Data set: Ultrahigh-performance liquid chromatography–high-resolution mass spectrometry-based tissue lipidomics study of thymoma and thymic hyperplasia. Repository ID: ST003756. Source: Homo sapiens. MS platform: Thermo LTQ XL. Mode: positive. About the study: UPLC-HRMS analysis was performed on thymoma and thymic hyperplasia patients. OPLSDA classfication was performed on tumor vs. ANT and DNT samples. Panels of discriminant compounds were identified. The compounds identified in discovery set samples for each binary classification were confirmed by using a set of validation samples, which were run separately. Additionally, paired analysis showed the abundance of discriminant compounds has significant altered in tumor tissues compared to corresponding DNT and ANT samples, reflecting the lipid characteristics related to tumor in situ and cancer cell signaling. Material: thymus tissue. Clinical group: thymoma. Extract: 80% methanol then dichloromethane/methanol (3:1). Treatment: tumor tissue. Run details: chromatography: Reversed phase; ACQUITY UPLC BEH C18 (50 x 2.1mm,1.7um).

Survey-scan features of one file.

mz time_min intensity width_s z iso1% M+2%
608.374 8.46 2.4e4 7 - - -
680.541 8.46 2.2e4 8 - - -
674.510 8.46 1.9e4 12 1 43 -
170.122 8.46 1.6e4 11 - - -
680.461 8.47 6.2e4 11 - - -
764.572 8.47 3.6e4 13 1 56 -
680.518 8.47 3.6e4 8 - - -
744.568 8.47 2.7e4 10 - - -
744.629 8.47 1.7e4 11 - - -
836.591 8.49 3.0e4 12 - - -
685.433 8.49 1.6e4 16 - - -
756.540 8.50 2.3e4 12 - - -
666.567 8.50 2.2e4 13 - - -
731.489 8.50 2.1e4 14 - - -
551.312 8.50 1.9e4 10 - - -
750.576 8.50 1.9e4 6 - - -
607.376 8.52 3.2e4 17 1 51 -
800.616 8.52 2.6e4 10 1 50 -
551.303 8.52 2.5e4 9 - - -
552.310 8.52 1.6e4 11 - - -
930.603 8.53 3.4e4 15 1 57 -
582.507 8.53 2.0e4 13 - - -
807.615 8.53 1.7e4 18 - - -
100.847 8.55 6.4e4 4 - - -
886.628 8.55 2.0e4 15 - - -
686.570 8.56 4.0e4 9 1 39 -
780.551 8.56 2.9e4 11 - - -
384.346 8.56 2.7e4 15 - - -
196.737 8.56 2.5e4 5 - - -
818.566 8.56 2.1e4 15 - - -
792.587 8.58 1.1e5 13 1 48 -
237.091 8.58 5.6e4 62 - - -
391.283 8.58 4.7e4 52 - - -
174.160 8.58 3.5e4 31 - - -
636.577 8.58 1.6e4 12 - - -
100.736 8.59 1.6e5 13 - - -
100.847 8.59 7.1e4 6 - - -
719.605 8.59 3.3e4 10 1 47 -
684.555 8.59 2.5e4 10 1 44 -
912.644 8.59 2.0e4 14 1 73 -
934.634 8.59 1.9e4 10 1 69 -
121.122 8.61 1.4e5 97 1 4 -
732.553 8.61 7.1e4 13 1 43 -
117.138 8.61 2.0e4 16 - - -
629.548 8.61 1.8e4 9 - - -
819.570 8.61 1.5e4 13 - - -
102.127 8.62 1.7e5 53 - - -
889.577 8.62 1.9e4 13 1 53 -
770.576 8.62 1.7e4 7 - - -
478.291 8.62 1.5e4 10 - - -
608.523 8.64 6.0e4 9 1 32 -
102.091 8.64 4.1e4 25 - - -
184.073 8.64 2.4e4 15 - - -
130.086 8.64 1.6e4 21 - - -
794.566 8.65 5.4e4 11 - - -
840.573 8.65 2.5e4 21 - - -
145.169 8.65 1.9e4 10 - - -
103.111 8.65 1.8e4 62 - - -
1076.028 8.67 7.6e4 5 1 74 22
560.499 8.68 2.8e4 7 1 27 -
704.559 8.68 2.2e4 10 1 47 -
776.556 8.70 1.7e5 20 1 37 9
768.603 8.71 2.5e4 6 - - -
538.543 8.73 2.2e4 8 1 46 -
797.621 8.73 1.6e4 7 - - -
734.527 8.74 9.7e4 4 - - -
756.549 8.74 4.1e4 12 1 58 -
771.623 8.74 2.1e4 8 - - -
846.633 8.74 1.8e4 12 1 73 -
782.603 8.74 1.5e4 17 - - -
795.570 8.76 3.3e4 14 - - -
734.367 8.76 2.7e4 13 3 155 -
734.788 8.76 2.7e4 7 - - -
734.861 8.76 2.7e4 9 1 41 -
734.914 8.76 2.1e4 11 3 68 -
734.934 8.76 1.6e4 8 - - -
541.527 8.76 1.6e4 13 - - -
734.477 8.77 8.5e4 12 1 47 11
734.655 8.77 8.0e4 15 1 36 -
761.552 8.77 7.5e4 6 - - -
734.694 8.77 5.8e4 15 1 35 -
734.455 8.77 4.8e4 19 1 60 -
752.557 8.77 4.5e4 13 - - -
734.420 8.77 4.2e4 11 2 49 -
166.130 8.77 4.2e4 4 - - -
734.406 8.77 3.5e4 15 3 111 -
163.239 8.77 2.8e4 10 - - -
538.506 8.77 2.7e4 5 - - -
824.613 8.77 2.2e4 25 - - -
734.312 8.77 1.8e4 7 - - -
734.898 8.77 1.7e4 8 2 89 -
760.631 8.79 1.1e5 4 - - -
761.620 8.79 9.4e4 5 - - -
735.615 8.79 7.2e4 5 1 22 -
734.495 8.79 7.0e4 16 1 48 -
273.493 8.79 4.9e4 13 - - -
734.317 8.79 3.6e4 10 2 62 -
734.830 8.79 3.5e4 13 - - -
734.395 8.79 3.2e4 16 3 130 -
734.301 8.79 2.8e4 7 2 105 -
